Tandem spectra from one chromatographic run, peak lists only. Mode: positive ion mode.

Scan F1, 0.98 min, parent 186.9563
{115.054; 27 / 116.055; 5 / 117.058; 12 / 118.064; 21 / 132.079; 4 / 142.062; 10 / 143.071; 14 / 144.078; 13 / 145.082; 6 / 145.931; 4 / 146.059; 100 / 147.061; 9 / 160.071; 5 / 170.057; 6}

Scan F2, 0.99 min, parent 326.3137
{97.098; 7 / 103.068; 7 / 111.115; 7 / 145.119; 11 / 151.146; 7 / 155.177; 8 / 187.167; 7 / 203.043; 7 / 267.269; 32 / 268.269; 14 / 285.277; 100 / 286.281; 21 / 303.291; 20 / 317.289; 7}

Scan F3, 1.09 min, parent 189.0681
{115.053; 35 / 116.055; 8 / 117.057; 15 / 118.064; 13 / 119.067; 4 / 142.065; 16 / 143.071; 10 / 144.079; 18 / 145.085; 5 / 146.059; 100 / 147.062; 13 / 160.068; 5 / 163.940; 5 / 170.058; 17}

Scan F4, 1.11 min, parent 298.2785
{111.073; 8 / 113.130; 8 / 123.114; 9 / 126.091; 7 / 136.119; 8 / 159.135; 8 / 179.078; 8 / 195.170; 7 / 215.090; 8 / 239.235; 19 / 257.245; 100 / 258.249; 30 / 259.258; 13 / 275.259; 20}

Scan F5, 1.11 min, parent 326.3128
{109.101; 11 / 117.087; 9 / 120.088; 11 / 121.098; 20 / 123.119; 17 / 126.102; 12 / 137.160; 9 / 155.189; 11 / 163.104; 9 / 267.267; 33 / 267.316; 12 / 285.278; 100 / 286.277; 35 / 303.289; 17}

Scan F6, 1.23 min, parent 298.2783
{103.072; 8 / 117.089; 13 / 129.087; 10 / 131.108; 10 / 139.048; 10 / 142.093; 8 / 187.169; 12 / 191.173; 9 / 222.243; 10 / 239.233; 10 / 257.247; 100 / 258.248; 19 / 259.242; 8 / 275.260; 42}

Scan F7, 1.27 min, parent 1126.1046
{118.066; 7 / 146.060; 9 / 159.089; 6 / 188.068; 60 / 189.073; 9 / 205.011; 7 / 205.096; 100 / 206.099; 26 / 225.097; 7 / 589.055; 6 / 611.018; 6 / 874.062; 7 / 922.008; 50 / 923.017; 13}

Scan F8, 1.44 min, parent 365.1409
{143.072; 69 / 148.070; 76 / 167.067; 52 / 207.052; 79 / 241.202; 66 / 243.095; 72 / 251.095; 86 / 256.149; 79 / 318.146; 69 / 344.188; 69 / 347.853; 100}

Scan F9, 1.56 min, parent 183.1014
{92.893; 32 / 96.968; 35 / 97.970; 100 / 99.965; 32 / 100.039; 38 / 109.011; 29 / 121.041; 29 / 124.050; 29 / 138.048; 38 / 143.994; 32 / 151.066; 44 / 153.054; 31 / 165.085; 44 / 181.085; 65}

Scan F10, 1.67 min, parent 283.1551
{93.069; 48 / 103.074; 81 / 107.084; 56 / 117.089; 73 / 131.106; 63 / 153.127; 75 / 163.145; 83 / 167.138; 73 / 173.058; 46 / 181.158; 58 / 187.169; 62 / 195.178; 79 / 229.217; 100 / 243.227; 58}

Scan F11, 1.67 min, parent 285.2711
{95.085; 35 / 103.075; 100 / 107.082; 37 / 117.090; 73 / 121.101; 56 / 125.096; 43 / 139.109; 39 / 149.132; 44 / 153.124; 38 / 163.150; 45 / 177.164; 32 / 209.188; 31 / 265.253; 39 / 283.156; 33}

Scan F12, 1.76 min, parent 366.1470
{173.094; 77 / 232.852; 88 / 233.071; 100 / 236.098; 88 / 243.204; 77 / 257.143; 81 / 267.268; 54 / 275.016; 73 / 285.275; 96 / 346.056; 92 / 351.187; 77 / 364.164; 77 / 364.253; 77}

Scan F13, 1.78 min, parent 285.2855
{95.084; 57 / 103.073; 51 / 117.091; 100 / 121.099; 93 / 125.096; 96 / 131.103; 56 / 145.118; 49 / 157.117; 57 / 163.149; 69 / 181.155; 59 / 187.169; 47 / 195.175; 46 / 215.197; 57 / 243.227; 56}

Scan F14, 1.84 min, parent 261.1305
{102.057; 4 / 130.082; 3 / 132.079; 4 / 136.082; 4 / 144.082; 3 / 145.074; 4 / 160.145; 4 / 170.058; 3 / 188.067; 12 / 200.071; 4 / 207.103; 4 / 207.143; 4 / 259.078; 3 / 261.128; 100}

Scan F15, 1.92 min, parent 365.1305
{131.043; 5 / 188.052; 4 / 190.083; 6 / 223.093; 5 / 250.073; 4 / 293.235; 5 / 296.038; 5 / 298.189; 6 / 303.133; 4 / 343.848; 6 / 363.161; 11 / 365.134; 100}

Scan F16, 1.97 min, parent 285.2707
{139.112; 63 / 155.066; 63 / 177.114; 65 / 183.099; 63 / 186.124; 68 / 187.171; 63 / 229.211; 63 / 243.224; 88 / 247.252; 75 / 251.093; 73 / 265.251; 75 / 273.995; 75 / 283.128; 100 / 283.159; 85}

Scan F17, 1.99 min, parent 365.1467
{136.068; 51 / 142.044; 54 / 151.095; 62 / 194.972; 51 / 195.091; 54 / 214.059; 57 / 219.103; 62 / 221.165; 57 / 225.061; 57 / 232.155; 54 / 243.097; 65 / 303.140; 100 / 304.142; 51 / 363.165; 46}

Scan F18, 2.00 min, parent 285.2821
{103.075; 68 / 109.102; 62 / 111.119; 63 / 117.089; 60 / 125.096; 96 / 145.123; 100 / 149.131; 53 / 153.127; 54 / 159.138; 74 / 163.145; 54 / 191.182; 56 / 233.214; 46 / 245.109; 47 / 283.149; 76}

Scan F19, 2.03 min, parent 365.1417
{105.031; 26 / 121.990; 27 / 130.071; 27 / 161.031; 31 / 167.066; 44 / 174.113; 26 / 201.090; 29 / 216.960; 26 / 243.096; 47 / 303.142; 100 / 320.164; 33 / 345.162; 31 / 359.167; 29 / 362.809; 27}

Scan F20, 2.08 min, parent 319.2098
{109.100; 4 / 137.100; 5 / 155.983; 4 / 169.069; 4 / 171.098; 100 / 171.133; 4 / 172.065; 4 / 172.099; 16 / 188.063; 4 / 205.096; 4 / 249.159; 6 / 250.064; 4 / 258.104; 4 / 277.157; 5}

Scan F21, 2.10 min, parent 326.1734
{123.117; 18 / 129.090; 9 / 141.161; 9 / 168.096; 11 / 195.091; 9 / 212.097; 9 / 222.210; 10 / 267.264; 35 / 280.169; 14 / 285.277; 100 / 286.277; 20 / 303.289; 9 / 309.144; 9 / 326.169; 28}

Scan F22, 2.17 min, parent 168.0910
{112.045; 6 / 117.092; 26 / 118.093; 8 / 121.052; 6 / 131.104; 15 / 132.108; 13 / 141.053; 7 / 143.996; 8 / 148.074; 6 / 149.116; 100 / 150.120; 19 / 165.041; 8 / 166.144; 8 / 168.090; 54}

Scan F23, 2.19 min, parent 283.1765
{109.100; 13 / 115.073; 19 / 121.100; 17 / 133.084; 100 / 145.120; 16 / 151.095; 20 / 163.142; 13 / 173.149; 14 / 177.108; 34 / 181.160; 14 / 215.196; 17 / 239.147; 18 / 247.239; 14 / 253.081; 17}

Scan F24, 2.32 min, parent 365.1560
{120.081; 22 / 139.039; 18 / 162.065; 17 / 163.081; 20 / 167.064; 20 / 170.058; 19 / 221.026; 17 / 235.091; 23 / 236.049; 17 / 277.097; 18 / 281.196; 16 / 291.094; 19 / 299.164; 17 / 363.159; 100}

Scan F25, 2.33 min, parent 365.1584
{120.081; 17 / 123.044; 24 / 124.125; 13 / 131.084; 13 / 145.086; 15 / 151.095; 13 / 163.023; 15 / 187.137; 13 / 231.116; 20 / 238.032; 18 / 261.136; 13 / 292.153; 13 / 346.138; 13 / 363.161; 100}

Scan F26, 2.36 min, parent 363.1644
{105.033; 10 / 107.074; 8 / 114.103; 8 / 139.053; 7 / 149.006; 6 / 159.042; 6 / 219.147; 6 / 229.151; 7 / 232.072; 7 / 234.080; 8 / 303.118; 7 / 342.195; 7 / 361.130; 7 / 363.162; 100}

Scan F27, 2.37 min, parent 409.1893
{147.080; 9 / 147.991; 7 / 176.102; 8 / 241.094; 7 / 316.008; 8 / 318.182; 9 / 333.077; 8 / 336.661; 7 / 339.219; 7 / 353.063; 7 / 370.178; 7 / 402.201; 8 / 406.964; 8 / 409.187; 100}

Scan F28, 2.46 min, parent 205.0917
{110.072; 8 / 113.032; 9 / 113.060; 7 / 121.102; 12 / 123.079; 5 / 139.053; 8 / 141.089; 7 / 161.099; 7 / 163.028; 8 / 180.146; 7 / 187.095; 16 / 189.111; 11 / 203.087; 6 / 205.088; 100}

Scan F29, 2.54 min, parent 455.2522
{99.041; 9 / 111.044; 6 / 129.054; 6 / 131.070; 6 / 133.085; 30 / 155.066; 7 / 156.071; 6 / 199.095; 8 / 243.120; 6 / 261.132; 23 / 287.147; 6 / 305.158; 32 / 367.197; 7 / 455.246; 100}

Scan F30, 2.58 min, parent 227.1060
{112.081; 5 / 121.035; 5 / 126.037; 5 / 142.039; 5 / 163.026; 8 / 163.941; 7 / 181.807; 5 / 183.115; 5 / 195.102; 5 / 205.097; 6 / 207.056; 8 / 225.107; 10 / 225.146; 7 / 227.103; 100}

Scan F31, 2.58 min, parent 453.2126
{174.079; 6 / 183.077; 7 / 219.021; 6 / 227.094; 6 / 252.093; 7 / 267.152; 8 / 269.084; 6 / 271.104; 11 / 293.051; 6 / 327.128; 6 / 347.148; 6 / 393.206; 8 / 451.213; 35 / 453.209; 100}

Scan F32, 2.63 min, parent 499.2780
{99.047; 13 / 133.083; 31 / 137.061; 18 / 155.065; 13 / 156.075; 10 / 177.113; 23 / 243.122; 14 / 261.132; 17 / 271.095; 25 / 273.115; 11 / 305.157; 13 / 411.223; 15 / 455.247; 10 / 499.271; 100}

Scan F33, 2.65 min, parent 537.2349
{113.056; 9 / 137.059; 19 / 170.058; 10 / 173.131; 9 / 273.114; 19 / 297.115; 13 / 365.244; 10 / 367.143; 13 / 373.185; 10 / 479.247; 9 / 480.898; 9 / 534.300; 9 / 535.249; 15 / 537.233; 100}

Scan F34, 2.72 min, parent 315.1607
{105.032; 20 / 116.057; 10 / 120.080; 22 / 128.059; 9 / 129.070; 13 / 149.058; 25 / 199.072; 14 / 211.074; 23 / 225.088; 34 / 237.089; 18 / 251.097; 11 / 279.136; 100 / 280.139; 14 / 297.145; 20}

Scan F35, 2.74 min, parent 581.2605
{219.100; 6 / 240.157; 4 / 249.108; 6 / 291.123; 4 / 323.141; 5 / 324.203; 5 / 337.101; 8 / 355.117; 5 / 411.134; 6 / 417.152; 11 / 515.683; 5 / 579.211; 7 / 579.256; 6 / 581.256; 100}

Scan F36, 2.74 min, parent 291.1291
{126.042; 7 / 148.056; 6 / 161.066; 6 / 163.026; 9 / 166.055; 6 / 189.039; 9 / 230.111; 9 / 233.065; 6 / 269.120; 7 / 270.145; 6 / 279.074; 6 / 287.725; 6 / 289.166; 6 / 291.126; 100}

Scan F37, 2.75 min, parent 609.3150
{148.063; 5 / 173.026; 4 / 188.055; 4 / 220.122; 4 / 295.144; 4 / 309.115; 4 / 355.132; 4 / 366.135; 4 / 385.125; 4 / 439.307; 4 / 581.892; 5 / 606.225; 4 / 607.238; 12 / 609.308; 100}

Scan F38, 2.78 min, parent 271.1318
{142.038; 3 / 144.074; 4 / 154.067; 3 / 189.044; 6 / 205.034; 3 / 207.053; 3 / 221.135; 3 / 233.070; 5 / 234.159; 3 / 251.076; 5 / 251.131; 3 / 253.119; 4 / 263.150; 4 / 271.129; 100}

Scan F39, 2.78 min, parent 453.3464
{113.104; 12 / 114.090; 23 / 181.051; 27 / 192.073; 7 / 199.064; 12 / 209.078; 13 / 209.163; 20 / 227.091; 14 / 245.071; 7 / 325.104; 7 / 435.335; 7 / 437.135; 11 / 451.257; 7 / 453.342; 100}

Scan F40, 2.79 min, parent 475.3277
{93.067; 4 / 133.083; 5 / 177.096; 4 / 217.086; 5 / 229.076; 5 / 321.121; 5 / 345.162; 5 / 378.095; 5 / 421.269; 5 / 455.221; 5 / 455.357; 5 / 459.283; 10 / 460.273; 7 / 475.326; 100}

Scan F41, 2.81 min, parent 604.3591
{99.042; 10 / 133.084; 7 / 155.070; 6 / 177.113; 8 / 261.133; 12 / 265.163; 16 / 291.117; 6 / 349.174; 6 / 499.276; 6 / 587.324; 59 / 588.331; 22 / 589.333; 7 / 601.345; 10 / 604.353; 100}

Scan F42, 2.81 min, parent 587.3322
{133.086; 28 / 155.069; 10 / 177.111; 30 / 217.103; 5 / 221.137; 12 / 243.122; 6 / 261.132; 16 / 305.160; 17 / 349.184; 9 / 393.211; 7 / 437.240; 6 / 499.269; 7 / 543.299; 6 / 587.326; 100}

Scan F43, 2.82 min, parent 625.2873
{109.064; 18 / 154.833; 10 / 165.047; 8 / 167.061; 8 / 197.079; 21 / 205.046; 8 / 209.076; 11 / 420.213; 8 / 520.085; 8 / 565.293; 10 / 571.328; 9 / 622.021; 11 / 623.229; 11 / 625.282; 100}

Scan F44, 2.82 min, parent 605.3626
{99.044; 3 / 133.084; 6 / 177.112; 3 / 221.137; 3 / 261.133; 3 / 287.146; 3 / 305.159; 5 / 349.185; 4 / 437.238; 3 / 499.274; 3 / 587.327; 100 / 588.331; 31 / 589.333; 7 / 605.356; 31}

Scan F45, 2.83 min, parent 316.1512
{105.029; 5 / 149.058; 15 / 151.037; 5 / 174.084; 3 / 186.088; 5 / 206.066; 4 / 208.096; 5 / 223.058; 4 / 230.113; 6 / 261.134; 4 / 279.136; 4 / 305.159; 17 / 314.140; 13 / 316.149; 100}

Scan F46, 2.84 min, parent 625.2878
{109.060; 7 / 181.049; 18 / 193.087; 8 / 251.077; 7 / 308.188; 7 / 356.163; 7 / 365.126; 14 / 447.958; 8 / 453.005; 7 / 532.045; 8 / 603.053; 7 / 616.816; 7 / 623.284; 8 / 625.282; 100}

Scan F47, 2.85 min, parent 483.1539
{110.038; 6 / 140.042; 7 / 151.037; 9 / 153.054; 13 / 177.051; 6 / 181.048; 100 / 182.051; 8 / 199.059; 8 / 203.068; 6 / 207.066; 6 / 283.074; 6 / 325.091; 9 / 343.098; 19 / 481.254; 6}

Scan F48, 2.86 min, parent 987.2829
{155.075; 6 / 162.028; 8 / 181.048; 7 / 226.124; 8 / 250.129; 8 / 343.108; 11 / 344.106; 7 / 365.072; 8 / 466.299; 7 / 502.112; 14 / 505.132; 100 / 506.134; 14 / 509.129; 9 / 533.160; 9}

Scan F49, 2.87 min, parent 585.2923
{133.088; 3 / 163.081; 6 / 175.104; 5 / 177.111; 5 / 182.054; 4 / 187.034; 3 / 293.147; 4 / 369.187; 3 / 393.205; 6 / 398.735; 3 / 479.251; 4 / 530.766; 4 / 583.292; 8 / 585.287; 100}

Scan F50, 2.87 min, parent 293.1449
{139.047; 7 / 144.075; 6 / 161.064; 8 / 163.026; 5 / 189.041; 4 / 196.083; 6 / 207.053; 8 / 227.104; 7 / 233.070; 4 / 251.085; 4 / 274.171; 6 / 277.096; 5 / 285.157; 11 / 293.142; 100}

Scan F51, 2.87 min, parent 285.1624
{103.076; 27 / 123.041; 31 / 133.087; 44 / 139.111; 47 / 143.083; 31 / 145.121; 27 / 177.119; 30 / 202.197; 32 / 207.097; 28 / 247.245; 30 / 265.248; 33 / 283.149; 65 / 283.267; 35 / 285.158; 100}

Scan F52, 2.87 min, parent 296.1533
{119.041; 8 / 120.045; 8 / 133.082; 11 / 144.074; 8 / 151.036; 12 / 166.091; 13 / 181.042; 8 / 218.097; 8 / 232.122; 9 / 239.236; 12 / 257.245; 34 / 277.121; 11 / 294.142; 12 / 296.150; 100}

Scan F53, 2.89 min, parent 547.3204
{133.086; 100 / 134.089; 16 / 175.091; 20 / 177.110; 91 / 178.118; 21 / 221.137; 37 / 239.146; 20 / 265.163; 36 / 285.131; 27 / 286.125; 13 / 353.211; 24 / 459.272; 14 / 503.301; 24 / 547.327; 98}

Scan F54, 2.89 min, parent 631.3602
{99.045; 9 / 133.084; 19 / 177.111; 15 / 195.122; 10 / 199.092; 7 / 221.135; 8 / 239.150; 7 / 243.121; 10 / 261.132; 15 / 262.136; 6 / 305.158; 31 / 349.183; 6 / 393.209; 6 / 631.354; 100}

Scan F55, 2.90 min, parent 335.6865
{133.084; 23 / 177.110; 8 / 208.099; 8 / 219.122; 8 / 230.113; 12 / 252.127; 12 / 274.140; 9 / 305.157; 14 / 316.179; 33 / 316.682; 16 / 324.694; 7 / 327.170; 100 / 327.670; 43 / 328.173; 10}

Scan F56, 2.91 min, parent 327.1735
{133.083; 37 / 164.073; 28 / 208.098; 34 / 219.121; 21 / 230.111; 58 / 252.123; 48 / 261.131; 29 / 263.147; 21 / 267.267; 26 / 285.277; 52 / 287.147; 23 / 305.159; 28 / 316.177; 100 / 316.682; 48}

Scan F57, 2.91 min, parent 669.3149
{97.066; 3 / 132.104; 3 / 181.046; 3 / 191.077; 3 / 192.068; 3 / 195.080; 4 / 241.048; 3 / 307.091; 3 / 321.196; 4 / 323.152; 3 / 492.711; 3 / 560.670; 3 / 655.317; 5 / 669.309; 100}

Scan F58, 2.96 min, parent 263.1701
{91.053; 9 / 127.005; 6 / 128.997; 8 / 145.015; 8 / 149.064; 6 / 163.028; 7 / 182.104; 100 / 183.106; 8 / 201.077; 6 / 217.045; 10 / 227.160; 8 / 235.058; 9 / 247.077; 8 / 261.128; 8}

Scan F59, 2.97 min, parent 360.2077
{105.033; 19 / 133.085; 19 / 163.072; 21 / 177.110; 14 / 221.140; 14 / 230.110; 23 / 241.135; 31 / 252.128; 23 / 261.132; 19 / 274.136; 16 / 349.184; 100 / 349.686; 61 / 350.184; 38 / 357.670; 36}

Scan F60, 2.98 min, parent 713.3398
{105.066; 2 / 157.077; 2 / 175.114; 3 / 223.121; 2 / 286.072; 3 / 332.054; 2 / 352.111; 2 / 357.162; 2 / 378.072; 2 / 414.155; 2 / 525.089; 2 / 540.573; 2 / 711.411; 2 / 713.338; 100}

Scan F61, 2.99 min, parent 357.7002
{133.084; 9 / 163.074; 8 / 177.110; 8 / 230.114; 13 / 241.135; 5 / 252.125; 8 / 274.138; 5 / 338.193; 28 / 338.695; 13 / 346.708; 14 / 347.209; 9 / 349.184; 100 / 349.686; 37 / 350.184; 10}

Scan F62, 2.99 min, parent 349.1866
{133.084; 9 / 177.110; 5 / 185.114; 100 / 186.118; 10 / 219.122; 6 / 230.114; 6 / 252.128; 7 / 261.138; 3 / 263.154; 4 / 303.138; 3 / 305.159; 3 / 338.192; 21 / 338.692; 10 / 349.183; 16}

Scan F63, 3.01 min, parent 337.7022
{133.085; 26 / 166.089; 8 / 177.110; 15 / 188.102; 13 / 210.115; 9 / 219.119; 9 / 232.129; 12 / 318.195; 37 / 318.695; 14 / 326.709; 11 / 327.209; 8 / 329.186; 100 / 329.688; 29 / 330.189; 9}

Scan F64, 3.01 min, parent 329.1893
{133.085; 97 / 144.076; 33 / 155.098; 28 / 166.088; 68 / 177.110; 64 / 188.102; 84 / 199.123; 42 / 210.115; 92 / 221.139; 30 / 232.128; 45 / 318.194; 100 / 318.697; 47 / 319.198; 32 / 329.185; 97}

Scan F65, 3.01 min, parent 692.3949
{107.049; 9 / 199.096; 7 / 221.140; 8 / 337.171; 7 / 349.178; 7 / 362.177; 7 / 623.118; 8 / 635.386; 8 / 636.384; 7 / 675.379; 54 / 676.376; 42 / 677.382; 9 / 689.681; 9 / 692.402; 100}

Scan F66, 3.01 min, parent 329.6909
{133.084; 87 / 144.076; 45 / 166.089; 81 / 177.116; 26 / 188.103; 75 / 210.113; 100 / 222.140; 14 / 232.128; 36 / 254.139; 15 / 307.170; 26 / 311.126; 34 / 318.696; 42 / 319.203; 15 / 329.686; 59}

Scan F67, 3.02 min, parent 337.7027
{133.085; 14 / 166.088; 12 / 177.111; 10 / 188.101; 11 / 210.116; 8 / 232.127; 10 / 254.141; 6 / 277.094; 7 / 318.195; 26 / 318.695; 18 / 327.206; 6 / 329.185; 100 / 329.687; 24 / 330.189; 7}

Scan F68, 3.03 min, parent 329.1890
{133.084; 100 / 166.089; 44 / 177.111; 53 / 188.102; 37 / 199.124; 43 / 211.073; 42 / 221.137; 57 / 232.126; 36 / 237.089; 52 / 311.127; 89 / 318.195; 98 / 318.697; 66 / 327.214; 38 / 329.185; 98}

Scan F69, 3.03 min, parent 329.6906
{133.083; 40 / 144.074; 29 / 149.060; 26 / 155.095; 18 / 166.087; 40 / 177.112; 35 / 188.102; 100 / 210.116; 60 / 211.071; 18 / 221.139; 16 / 232.089; 19 / 237.088; 32 / 311.123; 69 / 318.697; 29}

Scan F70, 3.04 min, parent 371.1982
{133.085; 22 / 219.123; 15 / 230.113; 18 / 241.134; 10 / 252.127; 11 / 263.147; 14 / 274.138; 17 / 305.155; 12 / 360.206; 100 / 360.708; 55 / 361.207; 18 / 368.720; 20 / 369.219; 19 / 371.196; 64}

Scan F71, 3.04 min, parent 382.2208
{133.085; 8 / 230.112; 5 / 252.125; 6 / 274.139; 6 / 347.166; 6 / 349.180; 5 / 371.196; 100 / 371.698; 56 / 372.198; 17 / 372.698; 6 / 379.178; 7 / 379.684; 11 / 379.702; 9 / 380.211; 12}

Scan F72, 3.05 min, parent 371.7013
{133.084; 92 / 208.098; 32 / 230.114; 57 / 241.135; 24 / 252.126; 43 / 274.139; 49 / 296.149; 21 / 318.163; 22 / 349.180; 34 / 360.205; 58 / 360.708; 100 / 361.209; 42 / 369.219; 43 / 371.698; 70}

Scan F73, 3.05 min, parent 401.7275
{167.067; 79 / 202.062; 28 / 205.085; 27 / 217.084; 57 / 219.097; 27 / 290.093; 33 / 315.085; 44 / 316.091; 35 / 351.123; 44 / 371.148; 24 / 382.210; 31 / 383.147; 100 / 391.239; 30 / 393.206; 56}

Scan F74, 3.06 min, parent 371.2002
{133.085; 30 / 177.110; 15 / 230.112; 17 / 241.135; 12 / 252.125; 15 / 263.146; 15 / 274.140; 12 / 296.152; 14 / 360.206; 93 / 360.706; 58 / 361.206; 21 / 368.720; 27 / 369.217; 17 / 371.197; 100}

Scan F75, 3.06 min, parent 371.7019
{133.085; 59 / 177.110; 27 / 186.086; 26 / 208.099; 35 / 209.151; 39 / 252.126; 52 / 274.138; 30 / 296.148; 27 / 349.179; 31 / 360.206; 57 / 360.707; 100 / 361.206; 33 / 369.218; 43 / 371.698; 77}

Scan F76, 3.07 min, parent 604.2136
{181.054; 8 / 205.078; 12 / 209.047; 26 / 217.080; 8 / 227.057; 32 / 228.059; 10 / 245.067; 36 / 263.081; 22 / 265.107; 12 / 308.106; 9 / 415.162; 100 / 416.168; 13 / 417.163; 13 / 433.175; 7}

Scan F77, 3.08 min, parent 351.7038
{133.085; 100 / 144.075; 34 / 166.089; 68 / 177.111; 72 / 188.104; 67 / 210.116; 78 / 221.136; 25 / 232.129; 44 / 254.140; 29 / 298.166; 23 / 340.208; 24 / 340.709; 88 / 341.211; 42 / 351.699; 64}

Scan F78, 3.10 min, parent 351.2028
{133.085; 73 / 144.075; 20 / 166.089; 25 / 177.111; 68 / 188.103; 26 / 199.122; 19 / 210.115; 17 / 221.137; 17 / 232.127; 32 / 340.208; 100 / 340.709; 70 / 348.718; 22 / 349.218; 14 / 351.199; 68}

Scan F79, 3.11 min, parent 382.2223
{99.044; 9 / 129.053; 5 / 133.084; 36 / 155.068; 9 / 177.111; 15 / 197.108; 13 / 219.122; 24 / 221.136; 7 / 241.135; 32 / 263.148; 28 / 285.160; 22 / 307.174; 10 / 360.206; 7 / 382.218; 100}

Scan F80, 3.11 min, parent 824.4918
{129.054; 9 / 184.087; 9 / 271.099; 11 / 394.069; 9 / 395.194; 11 / 517.232; 10 / 538.430; 9 / 591.141; 10 / 633.176; 9 / 667.629; 9 / 697.373; 10 / 711.032; 10 / 807.451; 16 / 824.484; 100}

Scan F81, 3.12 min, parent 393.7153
{133.085; 55 / 177.112; 32 / 230.113; 42 / 252.127; 45 / 263.146; 24 / 274.139; 51 / 296.153; 33 / 349.184; 30 / 382.218; 100 / 382.720; 91 / 383.220; 55 / 390.730; 35 / 391.732; 29 / 393.711; 83}

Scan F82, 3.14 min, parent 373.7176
{133.085; 66 / 144.075; 22 / 166.088; 41 / 177.111; 41 / 188.102; 80 / 210.115; 59 / 221.138; 23 / 232.127; 54 / 254.140; 24 / 362.220; 48 / 362.722; 100 / 363.224; 47 / 371.236; 44 / 373.713; 79}

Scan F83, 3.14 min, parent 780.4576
{103.039; 3 / 111.044; 5 / 125.057; 5 / 133.083; 5 / 175.093; 3 / 177.113; 7 / 199.102; 4 / 287.145; 4 / 542.835; 3 / 726.473; 4 / 763.431; 41 / 764.434; 8 / 765.435; 7 / 780.458; 100}

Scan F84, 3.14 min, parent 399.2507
{99.043; 21 / 133.085; 12 / 285.168; 14 / 347.165; 13 / 362.225; 13 / 382.218; 83 / 382.715; 14 / 383.224; 16 / 390.733; 91 / 391.233; 28 / 393.209; 100 / 393.711; 64 / 394.209; 15 / 399.250; 15}

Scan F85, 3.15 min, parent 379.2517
{133.085; 19 / 177.110; 10 / 188.101; 9 / 221.137; 9 / 232.128; 7 / 254.140; 12 / 362.221; 77 / 362.723; 22 / 370.735; 64 / 371.234; 30 / 371.736; 8 / 373.212; 100 / 373.713; 37 / 379.248; 9}

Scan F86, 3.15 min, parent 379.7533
{133.085; 23 / 144.074; 10 / 177.111; 18 / 188.101; 9 / 232.128; 15 / 265.164; 9 / 362.221; 82 / 362.723; 19 / 363.223; 11 / 370.734; 82 / 371.233; 32 / 371.735; 8 / 373.212; 100 / 373.714; 47}

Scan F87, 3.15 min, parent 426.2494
{111.045; 12 / 133.085; 27 / 177.110; 17 / 217.106; 13 / 263.147; 15 / 265.138; 12 / 296.155; 17 / 305.148; 11 / 415.222; 100 / 415.723; 81 / 416.224; 36 / 423.732; 29 / 424.237; 35 / 424.740; 12}

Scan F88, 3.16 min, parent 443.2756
{99.042; 16 / 129.052; 15 / 296.153; 19 / 349.177; 23 / 371.226; 21 / 426.247; 34 / 426.739; 20 / 434.758; 84 / 435.256; 59 / 435.758; 33 / 437.235; 100 / 437.738; 47 / 438.235; 17 / 443.269; 79}

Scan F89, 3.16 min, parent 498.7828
{195.123; 40 / 199.090; 32 / 261.137; 36 / 316.181; 33 / 337.100; 41 / 382.214; 33 / 479.281; 44 / 479.772; 52 / 487.793; 40 / 488.283; 48 / 488.791; 67 / 490.265; 100 / 490.768; 52 / 496.294; 44}

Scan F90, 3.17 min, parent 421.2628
{133.084; 8 / 177.111; 4 / 296.153; 4 / 393.210; 3 / 404.232; 39 / 404.733; 13 / 405.235; 5 / 412.745; 77 / 413.246; 32 / 413.747; 15 / 415.223; 100 / 415.724; 33 / 416.226; 8 / 421.259; 22}

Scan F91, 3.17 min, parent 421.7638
{133.085; 13 / 252.125; 5 / 274.139; 5 / 296.152; 7 / 318.165; 5 / 393.209; 7 / 404.232; 41 / 404.733; 22 / 412.744; 83 / 413.246; 40 / 413.746; 12 / 415.223; 100 / 415.724; 42 / 416.226; 12}

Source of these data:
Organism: Homo sapiens
Instrument: maXis
Study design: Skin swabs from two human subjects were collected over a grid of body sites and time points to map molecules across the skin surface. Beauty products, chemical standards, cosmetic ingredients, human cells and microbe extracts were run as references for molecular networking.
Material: skin swab
Dataset: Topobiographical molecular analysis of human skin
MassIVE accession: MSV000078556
